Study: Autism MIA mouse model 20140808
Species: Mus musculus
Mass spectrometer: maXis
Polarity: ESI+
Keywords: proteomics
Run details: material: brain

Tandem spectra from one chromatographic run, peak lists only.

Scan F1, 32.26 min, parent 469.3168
masses: [467.2644,445.7404,419.8066,418.2436,407.0590,371.7721,363.2524,357.2082,354.1165,319.2298,292.1569,260.1175,259.1163,241.0965,184.0948,163.0116,124.9994,123.9788]
heights: [58,66,70,81,65,59,66,58,59,65,74,68,100,72,70,57,58,55]

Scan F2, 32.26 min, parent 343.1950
masses: [301.1572,295.1828,292.1535,266.2802,249.0591,210.9699,209.2089,209.0162,200.0531,193.0616,184.0732,163.0700,114.9905,104.1049]
heights: [82,57,100,73,88,59,76,82,73,88,94,73,69,53]

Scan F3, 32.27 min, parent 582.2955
masses: [582.2912,562.8240,562.7816,552.3533,540.7087,540.2489,533.6896,531.2211,502.2944,497.1987,479.1971,478.3260,429.7570,384.7270,343.1955,309.1497,184.0666,104.1152]
heights: [55,45,48,54,45,44,46,43,65,100,97,55,52,45,69,48,46,55]

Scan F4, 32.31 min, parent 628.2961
masses: [628.2871,607.2909,603.3966,586.9807,582.2997,563.5363,559.3195,540.7039,526.2553,489.9462,465.2309,381.2635,370.8409,361.2276,344.1976,296.0579,229.0128,104.1042]
heights: [100,26,23,22,29,24,23,22,26,26,22,23,24,23,37,27,20,21]

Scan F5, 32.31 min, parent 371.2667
masses: [363.0704,361.1595,343.1959,340.3773,327.8781,325.3230,296.0682,295.1964,292.1417,286.9595,265.1682,261.1169,255.1587,208.0169,184.0722,162.1293,136.9294,124.1094]
heights: [76,57,45,61,55,49,56,60,100,52,63,50,54,48,44,54,43,41]

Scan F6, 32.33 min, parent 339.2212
masses: [337.2339,326.1773,323.8364,315.1536,303.2588,292.9001,292.8336,292.1458,291.7566,290.9142,238.0526,233.9045,184.0743,162.9545,154.9466,137.1366,112.9928,104.1111]
heights: [100,34,31,26,29,34,39,35,30,31,29,31,47,27,31,26,27,26]

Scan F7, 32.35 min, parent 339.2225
masses: [337.2313,337.1860,325.9080,320.1862,320.1435,317.2716,303.1862,301.1571,300.2917,292.1505,291.1958,291.1212,288.7443,272.8848,220.9483,192.9594,184.0732,181.0320]
heights: [97,61,61,72,80,59,64,68,53,83,79,65,81,56,52,99,100,55]

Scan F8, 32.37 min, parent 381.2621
masses: [381.2602,372.2747,333.9479,330.1181,329.2335,309.2127,309.1673,295.1931,284.8651,277.1751,264.2730,255.2129,240.1682,220.8273,180.9571,172.0655,171.0653,155.0309]
heights: [100,9,9,8,11,9,9,9,10,13,8,8,8,9,9,11,16,8]

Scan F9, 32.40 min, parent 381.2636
masses: [381.2617,344.2034,332.8621,327.1944,325.1689,307.1530,306.7593,300.9018,295.1930,289.1499,265.2687,264.2592,243.1230,237.1484,203.1530,185.0700,171.0582,133.1033]
heights: [100,12,11,12,10,11,11,11,10,12,10,11,11,13,12,11,16,10]

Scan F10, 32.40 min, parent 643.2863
masses: [643.2927,639.3590,627.3837,600.2455,582.8642,562.7059,552.7505,537.0067,526.8440,521.2360,485.7827,477.1655,379.7198,334.1949,283.0236,238.1201,205.1390,119.0754]
heights: [100,41,36,35,33,32,36,34,49,34,36,35,32,34,58,31,34,32]

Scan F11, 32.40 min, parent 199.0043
masses: [199.0063,188.9832,179.0655,177.9762,176.9706,174.9810,160.9743,159.0038,158.9573,158.0011,156.9554,148.9763,146.0631,138.9519,134.9380,129.0263,115.9520,98.0304]
heights: [100,57,38,36,49,39,41,38,40,32,31,94,33,32,37,31,33,38]

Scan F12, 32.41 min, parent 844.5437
masses: [844.5375,807.9771,798.5347,782.5230,758.5815,700.5281,588.2896,577.5190,562.2844,480.4026,471.3110,459.2159,351.1702,286.0340,283.1291,200.1431,184.0776,145.0891]
heights: [100,68,68,51,51,48,58,78,76,62,48,48,56,53,59,57,47,56]

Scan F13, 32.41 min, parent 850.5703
masses: [847.5471,809.0118,808.0046,783.5504,762.7989,760.6586,724.5348,723.4433,681.3878,670.6444,600.5134,599.5305,543.7878,492.8379,372.2322,289.2006,233.1721,146.9778]
heights: [62,92,100,80,64,68,71,80,68,62,71,79,67,77,74,61,74,88]

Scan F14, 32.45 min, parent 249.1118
masses: [246.9576,237.9664,228.9524,221.1461,217.9846,215.1053,212.1452,203.1366,200.1147,198.1225,185.1266,177.0990,176.1160,171.0260,155.0851,140.9135,138.9682,115.0351]
heights: [31,32,33,70,40,35,45,100,33,39,42,38,46,36,34,30,30,32]

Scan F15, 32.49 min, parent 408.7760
masses: [405.2752,394.7558,387.2484,386.7530,385.7479,357.2324,350.8979,331.2140,329.1976,313.2077,312.2028,311.1837,295.1940,293.1746,264.2681,184.0702,173.0160,162.9421]
heights: [63,68,50,68,79,71,56,73,73,100,86,62,91,60,88,78,55,50]

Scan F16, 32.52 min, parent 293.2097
masses: [291.0498,285.1636,274.7306,273.9270,259.0805,247.1203,240.0909,227.9037,227.0880,214.9131,189.0897,181.9561,180.9561,160.0447,158.9623,134.9426,117.0724,105.0647]
heights: [68,54,72,82,72,80,55,57,57,62,76,67,57,55,54,59,54,100]

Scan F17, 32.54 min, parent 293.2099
masses: [293.2078,289.7014,284.7073,282.1464,280.1060,271.2515,258.9431,245.1084,242.9558,240.0295,226.9174,213.9902,172.9639,162.9355,153.0688,135.0882,112.9907,104.9995]
heights: [100,29,29,35,32,32,36,37,63,47,34,34,51,34,47,40,40,39]

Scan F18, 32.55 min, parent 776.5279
masses: [776.5184,762.6236,733.6898,599.5041,597.4933,577.5175,568.2528,542.6526,504.3301,480.3312,478.3171,472.2312,366.2832,363.1844,337.2665,184.1273,184.0706,146.9872]
heights: [63,63,47,100,56,51,50,56,50,55,93,47,59,52,51,62,47,85]

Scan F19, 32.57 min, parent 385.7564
masses: [385.7546,362.0863,347.2391,332.2256,331.2144,313.2059,311.1932,307.1567,295.2308,295.0190,294.2067,293.1766,285.9468,283.2564,181.0294,163.0119,109.0956,95.0841]
heights: [39,45,47,47,100,64,76,47,38,38,45,59,37,40,38,58,53,45]

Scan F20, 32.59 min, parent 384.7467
masses: [382.2623,373.7533,364.3070,331.2120,313.2081,311.1898,309.1864,309.1625,305.0450,301.8479,295.1945,294.1646,293.1717,275.1924,188.9997,162.9508,160.9794,156.0949]
heights: [42,42,42,96,100,77,39,71,39,46,89,47,58,38,41,39,46,45]

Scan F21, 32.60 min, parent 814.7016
masses: [812.5480,782.5888,769.1999,755.6165,741.1957,661.0090,638.8216,604.7313,600.5042,585.9074,567.3337,273.8022,268.0549,262.0691,241.1769,185.0675,184.0732,99.0807]
heights: [25,17,22,17,16,18,17,19,22,17,16,20,18,19,17,18,100,16]

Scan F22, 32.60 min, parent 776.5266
masses: [776.5355,742.7285,711.9057,687.5999,577.5186,505.3555,504.3453,491.3014,479.3289,450.9320,417.3659,304.1843,286.6971,188.1314,185.0729,184.0697,156.1470,125.0061]
heights: [73,56,51,54,100,87,75,60,80,52,60,49,54,71,51,88,61,63]

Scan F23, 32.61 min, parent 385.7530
masses: [385.7568,331.2054,329.2046,323.8866,314.2075,313.2029,311.1885,307.9377,302.1139,297.1779,296.1917,295.1921,293.1711,270.8816,254.0896,175.0097,166.0608,124.9980]
heights: [68,51,49,55,51,100,80,56,50,54,74,62,48,49,48,53,68,58]

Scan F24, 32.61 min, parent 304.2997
masses: [304.3005,301.1158,263.9006,257.1671,249.8978,240.0880,230.9277,227.2859,222.9064,213.9233,184.0733,157.0528,136.9295,125.0016,104.1049,98.9718,90.9742,81.0816]
heights: [100,29,23,28,31,20,38,20,27,22,24,22,29,26,32,32,27,23]

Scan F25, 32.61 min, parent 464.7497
masses: [463.1747,442.4134,419.1714,408.2595,404.8035,400.2794,399.7902,395.7728,380.3286,371.2651,364.2613,326.2816,316.9882,310.9135,292.8983,266.1861,137.0203,131.0672]
heights: [51,49,40,43,45,45,44,52,54,100,44,56,40,55,46,43,42,48]

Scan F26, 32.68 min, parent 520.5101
masses: [517.3935,499.0286,498.4850,498.2471,496.7614,480.4855,478.3445,474.2079,464.7294,418.2436,409.2846,408.7668,399.7617,359.8571,321.2173,283.0656,195.0365,184.0730]
heights: [23,24,31,21,23,21,33,27,20,23,22,35,33,25,45,22,21,100]

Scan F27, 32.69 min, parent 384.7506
masses: [367.9899,362.1580,354.3448,350.1909,348.1288,332.2059,331.2461,331.2139,331.1665,313.1964,311.1876,309.1667,307.1600,296.2031,295.1970,293.1879,261.1588,163.0091]
heights: [49,53,58,44,57,60,51,99,46,74,68,74,73,65,100,84,56,63]

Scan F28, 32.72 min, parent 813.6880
masses: [813.6784,811.6728,810.5958,782.5593,728.8772,652.5331,479.3270,478.3194,441.2432,289.1703,286.8486,225.0372,184.0706,169.1953,163.0092,160.1026,153.0959,147.0429]
heights: [63,47,72,52,43,39,41,57,46,39,54,42,100,40,36,41,46,37]

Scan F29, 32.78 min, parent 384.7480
masses: [372.7735,366.4239,350.8946,339.8604,331.2158,329.1995,328.8981,327.1785,325.1546,322.9068,311.1923,259.1223,181.0243,175.1070,167.1736,166.0570,163.0142,105.0729]
heights: [44,49,44,45,66,65,48,100,52,43,97,42,40,43,47,41,46,40]

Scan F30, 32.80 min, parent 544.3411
masses: [544.3412,525.2072,509.5043,508.0197,507.4926,498.4738,480.9872,415.1832,392.0789,366.8505,341.3138,258.9656,184.0706,166.0597,146.9899,145.1299,125.0027,91.0539]
heights: [100,41,51,88,74,50,45,38,42,38,40,42,40,41,42,39,42,38]

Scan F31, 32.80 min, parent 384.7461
masses: [384.7486,331.2269,313.2047,311.1910,310.1611,309.1837,308.8807,307.1573,295.1946,249.1597,247.1706,230.2182,226.0436,214.2375,211.1606,195.0366,179.0390,163.0185]
heights: [41,59,92,100,39,60,41,55,86,41,43,42,48,38,41,39,40,45]

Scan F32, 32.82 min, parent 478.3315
masses: [476.7532,476.3039,476.2661,434.2218,433.7361,433.2261,407.1233,339.2881,334.0461,331.0183,314.2859,313.6693,313.2769,302.0482,292.1162,277.1122,185.0431,164.0122]
heights: [41,50,100,39,46,60,45,43,46,37,37,39,63,46,39,38,43,44]

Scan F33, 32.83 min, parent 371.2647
masses: [365.0436,356.0651,351.1294,349.1017,342.9284,340.1099,332.8986,322.3711,304.1739,304.0074,285.1840,283.2497,281.2687,274.1378,268.2600,267.1896,185.1351,94.1093]
heights: [39,30,33,46,35,55,30,100,33,32,39,33,31,37,36,37,49,32]

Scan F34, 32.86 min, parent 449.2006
masses: [409.2929,408.7802,400.7811,400.7532,400.2777,399.9256,399.7716,339.2240,331.2093,322.2184,321.2105,321.1336,313.2681,250.0991,245.2362,192.8905,180.9519,131.1128]
heights: [36,100,45,35,52,58,88,81,49,41,49,36,51,42,35,34,38,37]

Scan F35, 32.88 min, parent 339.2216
masses: [337.2296,335.0279,328.9268,324.1658,319.9550,315.8459,311.8582,297.1059,283.2697,281.1586,278.0729,262.9485,241.1027,210.9583,185.9910,182.1494,176.1136,128.9902]
heights: [100,30,35,44,33,44,37,40,30,36,31,34,33,42,29,33,30,33]

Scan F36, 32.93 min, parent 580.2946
masses: [580.2861,535.2890,493.1865,492.7405,478.2644,449.1950,437.1888,303.0786,273.9565,254.9921,240.0892,215.7826,198.9675,180.9598,163.0166,162.9444,141.0859,104.1089]
heights: [100,24,23,22,28,50,22,39,24,31,28,27,42,38,27,50,21,38]

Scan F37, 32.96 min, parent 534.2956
masses: [513.7631,498.8995,496.3425,494.2160,478.3345,447.2696,438.1947,399.7661,393.7063,378.1520,371.8984,264.2765,241.0408,240.0940,215.1405,184.0692,175.0569,162.9506]
heights: [34,40,51,36,46,31,33,32,36,40,34,41,36,51,38,100,32,31]

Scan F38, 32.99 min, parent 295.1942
masses: [277.3303,276.7445,268.1488,254.0132,241.1100,240.1009,239.9983,198.9575,186.9492,184.0726,181.9694,181.0478,180.9568,166.0558,146.0125,124.9967,110.9810,104.1068]
heights: [38,41,56,32,37,100,36,34,35,61,40,35,31,31,39,35,42,38]

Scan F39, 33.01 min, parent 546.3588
masses: [546.3605,544.3902,526.8092,496.3619,472.7923,449.2021,415.2027,329.2294,313.2604,240.0907,198.9631,186.0829,185.0807,184.0712,154.9489,139.0713,124.9926,74.9461]
heights: [62,27,24,26,21,24,29,31,29,25,27,22,24,100,22,24,22,25]

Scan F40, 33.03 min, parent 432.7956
masses: [410.7619,396.2116,386.2515,340.2211,331.2151,325.1758,321.2079,315.8350,314.2024,313.1992,297.2016,295.2107,293.1737,277.1554,215.1492,186.0830,185.0770,184.0705]
heights: [30,30,28,46,73,28,42,27,27,49,61,41,27,34,29,28,30,100]

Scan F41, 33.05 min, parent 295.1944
masses: [295.1960,293.2042,278.1521,277.1547,275.1226,271.9916,257.2495,251.2634,240.1016,225.1024,210.9371,184.0754,180.9621,170.9142,166.0670,158.9245,118.9798,98.9855]
heights: [61,55,58,66,71,58,69,59,85,59,71,100,73,56,52,56,54,54]

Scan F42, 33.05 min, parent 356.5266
masses: [336.2477,332.2306,331.3058,317.1826,313.2093,310.3069,295.1994,277.1654,268.1520,240.0960,238.2425,187.1613,184.0727,161.9519,139.1064,136.9362,112.0140,52.0232]
heights: [26,28,94,28,25,43,32,37,37,60,29,25,100,30,34,27,29,29]

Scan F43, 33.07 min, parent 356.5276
masses: [354.6998,354.3292,341.3167,333.6820,331.2117,313.2955,313.2146,311.3059,310.3113,297.1431,295.1857,294.0662,277.1455,254.8663,240.1020,184.0732,128.9448,104.1088]
heights: [56,50,52,66,50,50,79,67,94,60,60,49,76,73,52,100,56,53]

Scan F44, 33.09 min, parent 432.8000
masses: [399.7621,395.7567,385.8940,382.7286,339.2484,339.2129,331.2115,314.2386,311.3315,299.1819,277.1519,268.1784,240.1028,217.8292,185.0808,184.0728,136.9317,89.9019]
heights: [25,18,19,18,18,41,26,18,18,20,19,20,38,18,18,100,18,21]

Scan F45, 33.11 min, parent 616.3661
masses: [616.3583,612.6885,573.2598,557.7033,516.7153,501.2477,483.2486,482.7155,384.2921,360.2081,331.2136,322.8818,291.2644,288.9471,203.1220,184.0699,146.9778,144.0085]
heights: [65,42,45,37,38,43,44,41,37,40,39,39,51,46,40,100,46,43]

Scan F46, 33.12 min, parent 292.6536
masses: [291.0161,290.9109,283.1325,279.1516,275.1528,269.0552,267.0303,261.1717,257.9297,241.0966,240.1001,215.0386,197.0272,191.0637,184.0677,153.0491,139.0223,124.9994]
heights: [45,57,51,41,39,35,35,57,36,55,60,48,47,48,100,55,56,57]

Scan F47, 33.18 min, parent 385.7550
masses: [356.8539,347.7955,331.2683,331.2151,330.0787,329.1977,329.1581,313.2058,311.1890,310.1684,293.1823,256.9028,239.0081,230.0163,198.0615,166.0573,104.1010,92.0548]
heights: [56,53,56,99,54,57,56,91,80,100,96,59,55,56,66,57,51,51]

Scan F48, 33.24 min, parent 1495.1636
masses: [1493.4218,1492.1423,1491.1339,799.5444,783.5333,761.6138,761.5626,758.5658,751.0759,736.5583,734.5626,733.5985,733.5608,732.6187,732.5640,184.0723,146.9803,104.1131]
heights: [35,100,42,42,35,71,34,47,38,45,52,34,35,52,65,95,39,44]

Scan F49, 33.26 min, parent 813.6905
masses: [813.6845,811.6629,756.3814,724.4885,709.1754,698.1408,670.6650,647.4492,518.3391,478.3318,382.9388,185.0695,184.0729,173.1312,163.0268,157.0128,113.0963,104.0866]
heights: [60,25,24,21,20,24,23,26,22,35,21,24,100,22,24,22,24,21]

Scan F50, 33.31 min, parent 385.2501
masses: [333.2139,329.2043,326.1986,313.2010,311.2191,311.1898,309.1732,305.1696,295.1946,293.1786,285.1635,226.9920,212.9934,184.0893,184.0685,173.9563,135.1204,120.9530]
heights: [56,94,51,73,54,88,73,50,61,100,50,52,52,57,70,46,51,47]

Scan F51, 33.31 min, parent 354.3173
masses: [339.7245,339.6549,331.3002,313.2007,304.1526,290.2191,270.1421,264.2642,244.9805,230.9351,206.0398,194.9225,184.0763,151.1020,137.0318,128.9855,118.9430,107.0860]
heights: [38,20,61,31,23,29,19,22,22,19,27,24,100,27,18,24,18,28]

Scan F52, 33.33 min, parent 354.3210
masses: [354.3168,352.2100,331.3050,325.1253,324.3836,313.2846,304.9123,282.9212,264.2711,241.0961,240.9139,212.9148,198.1756,185.0697,184.0972,184.0708,158.0733,149.0823]
heights: [56,32,48,26,37,35,29,29,40,27,27,31,26,26,33,100,32,29]

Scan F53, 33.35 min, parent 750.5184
masses: [740.9828,726.5153,725.5480,715.0111,691.4622,679.6282,663.1512,643.3967,571.4855,566.3855,478.3196,435.7666,319.2150,222.1555,184.1053,184.0708,146.9848,95.0935]
heights: [12,12,12,12,13,13,16,12,13,13,12,14,16,14,13,100,23,16]

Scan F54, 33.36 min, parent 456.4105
masses: [456.4037,454.2729,443.2954,404.3427,402.9644,402.8886,399.7864,339.2135,321.2076,313.2743,313.2060,311.1884,294.1037,285.2639,253.1486,213.0135,176.9349,113.9139]
heights: [100,40,31,39,32,29,42,44,66,61,60,29,29,33,36,30,36,33]

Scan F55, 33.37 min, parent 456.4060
masses: [456.4042,454.7823,443.7107,422.3118,413.2615,402.3466,400.2777,389.2331,387.7399,385.7534,362.2222,357.2327,313.2697,313.1993,288.0857,251.0589,201.1091,184.0651]
heights: [100,16,14,18,23,17,14,15,17,15,17,17,15,24,17,17,15,16]

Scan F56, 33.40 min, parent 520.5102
masses: [518.3614,518.3199,478.3198,447.1013,435.4600,425.3163,422.8716,420.2831,407.7570,399.7703,381.2633,380.6501,295.1914,272.1460,264.2655,220.0653,184.0789,120.9290]
heights: [41,100,65,56,56,47,41,43,41,66,46,43,41,47,59,47,45,52]

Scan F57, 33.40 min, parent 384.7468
masses: [362.1425,349.0901,331.2384,329.1989,327.1813,325.1562,313.2115,311.1883,309.8770,309.1685,308.1447,307.1580,296.9001,295.1909,293.1942,289.1395,163.0351,163.0151]
heights: [43,49,46,49,49,46,90,88,47,56,46,50,49,100,47,51,45,60]

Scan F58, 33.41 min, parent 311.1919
masses: [309.1234,309.0912,301.2397,297.2599,295.1962,291.6844,290.2496,276.0173,268.1424,267.2672,266.9585,239.9122,214.1034,212.9121,192.9564,185.0429,107.0963,55.0772]
heights: [100,39,54,29,46,33,39,33,38,34,28,44,25,32,24,47,40,46]

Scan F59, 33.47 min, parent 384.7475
masses: [383.1685,365.7350,358.4440,331.2136,329.1973,323.0140,313.2054,311.1864,309.1644,307.1516,303.9761,296.3185,295.1926,292.1603,291.1572,261.1427,142.0300,141.0884]
heights: [59,58,56,85,78,50,95,100,76,99,55,56,73,60,92,51,73,58]

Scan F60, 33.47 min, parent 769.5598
masses: [767.5735,767.0555,766.5386,761.5876,760.5886,754.5204,723.5034,647.1155,644.9170,599.5109,577.5252,532.7758,441.2430,289.1635,275.1824,194.1157,184.0739,146.9808]
heights: [23,31,36,35,77,40,36,18,19,18,28,19,20,19,19,19,100,20]

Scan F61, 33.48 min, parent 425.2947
masses: [414.7091,408.7658,396.7306,395.2665,369.1963,363.9273,360.9103,344.2115,339.2110,338.8604,255.8676,224.2384,196.9908,189.1609,186.0669,184.0732,163.0142,124.9949]
heights: [62,72,58,68,77,76,69,59,100,59,78,59,57,73,61,57,62,65]

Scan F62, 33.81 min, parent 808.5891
masses: [808.5852,806.5769,791.5626,749.5174,623.5098,606.5366,520.3223,518.3262,513.5063,510.3301,496.3492,459.2522,349.8895,293.1944,273.1706,184.0749,140.0652,101.0638]
heights: [38,46,24,28,20,21,26,31,30,22,21,33,22,20,27,100,27,21]

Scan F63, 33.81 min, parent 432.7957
masses: [431.2918,420.2059,415.9774,409.7996,409.2866,399.8020,387.2741,356.4139,339.2316,331.2088,305.7432,286.1588,279.1548,277.1614,269.1530,184.0717,124.9994,106.9996]
heights: [36,38,36,41,34,36,32,31,46,31,35,34,31,76,36,100,36,35]

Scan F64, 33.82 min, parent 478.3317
masses: [476.2812,475.3348,433.2412,415.2226,411.1900,339.2876,331.2206,321.2014,313.2728,240.0974,211.8172,195.1867,178.9966,175.1335,163.1515,161.0603,123.1147,109.1051]
heights: [50,22,21,40,17,100,18,17,29,18,18,19,18,26,24,21,18,20]

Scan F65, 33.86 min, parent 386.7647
masses: [370.8835,369.1814,356.8724,329.1953,313.1976,295.2037,264.2854,258.0321,254.0105,240.1128,184.0707,173.1340,170.1694,163.0130,146.9827,125.0106,117.0919,104.1050]
heights: [70,53,81,52,88,97,50,59,51,78,62,69,53,100,55,63,83,49]

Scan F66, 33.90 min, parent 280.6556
masses: [278.1794,256.0493,240.1028,213.9511,210.9672,192.9568,185.0730,184.0714,182.0261,180.9707,176.1930,159.0505,157.8214,154.9394,130.9990,124.9929,112.9950,87.0443]
heights: [23,34,100,25,30,42,26,26,23,30,25,27,36,31,22,31,24,25]

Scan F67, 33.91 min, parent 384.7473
masses: [382.1382,356.7072,348.2071,331.2188,326.1813,314.1970,313.2046,311.1986,301.1506,291.1572,287.1385,270.0577,239.0633,181.0242,178.0746,176.1508,166.0598,163.0184]
heights: [43,59,38,66,34,37,61,74,36,86,41,46,37,37,43,38,84,100]

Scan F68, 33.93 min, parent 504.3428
masses: [502.2934,486.3113,482.2747,444.7632,438.0372,400.2757,390.2189,380.7827,380.1660,379.3561,364.2919,363.2840,361.2885,339.2891,268.1494,164.0034,131.0855,97.0996]
heights: [76,46,40,43,46,41,43,47,40,38,65,100,39,43,53,57,44,39]

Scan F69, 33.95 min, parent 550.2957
masses: [548.2949,546.6618,533.5976,508.2882,507.2455,426.7242,413.2958,395.7924,387.2876,386.7773,300.9225,223.0310,186.0784,181.0212,175.1543,146.0030,145.0962,136.9387]
heights: [37,45,51,36,93,37,100,44,41,37,36,34,35,34,35,36,34,42]

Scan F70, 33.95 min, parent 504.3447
masses: [502.3611,502.2891,495.7822,469.2799,459.2539,457.3089,451.1892,441.2554,429.7528,425.7677,363.2876,339.2876,325.8685,292.2996,248.1342,165.1051,164.0073,120.9660]
heights: [44,100,33,21,31,22,21,28,28,33,55,38,22,24,28,23,39,22]

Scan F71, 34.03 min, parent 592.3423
masses: [590.2534,563.0502,547.3221,542.3372,533.2624,484.3198,433.1106,426.2724,425.3410,419.2240,392.2439,340.2269,339.2117,252.1091,185.0745,184.0699,142.9366,104.1028]
heights: [25,28,25,24,30,32,22,27,32,23,23,28,30,22,23,100,24,27]

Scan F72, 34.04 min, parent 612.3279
masses: [609.8615,609.3803,605.1662,551.2695,545.3265,544.3362,523.2183,486.1202,485.2642,418.8008,359.1859,339.2880,291.8476,212.0427,176.9696,164.9953,149.1335,146.9827]
heights: [32,35,40,37,78,100,77,32,55,32,34,41,40,33,41,38,37,65]

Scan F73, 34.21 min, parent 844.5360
masses: [826.3992,784.5454,544.3231,477.3042,399.2850,361.2917,350.8868,339.2909,315.1959,297.1879,286.1785,273.8248,263.2321,184.0677,146.9873,133.0872,131.0898,121.1018]
heights: [49,51,58,60,53,49,49,100,66,58,67,60,54,64,49,57,52,56]

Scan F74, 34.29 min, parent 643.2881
masses: [643.2839,591.9672,584.1940,544.3298,505.3063,465.2277,444.6909,369.2187,355.1420,331.2131,248.0337,239.1488,223.0694,205.1484,201.7919,178.1087,135.1204,133.0861]
heights: [100,44,39,49,40,41,43,41,40,47,46,45,54,45,48,40,55,42]
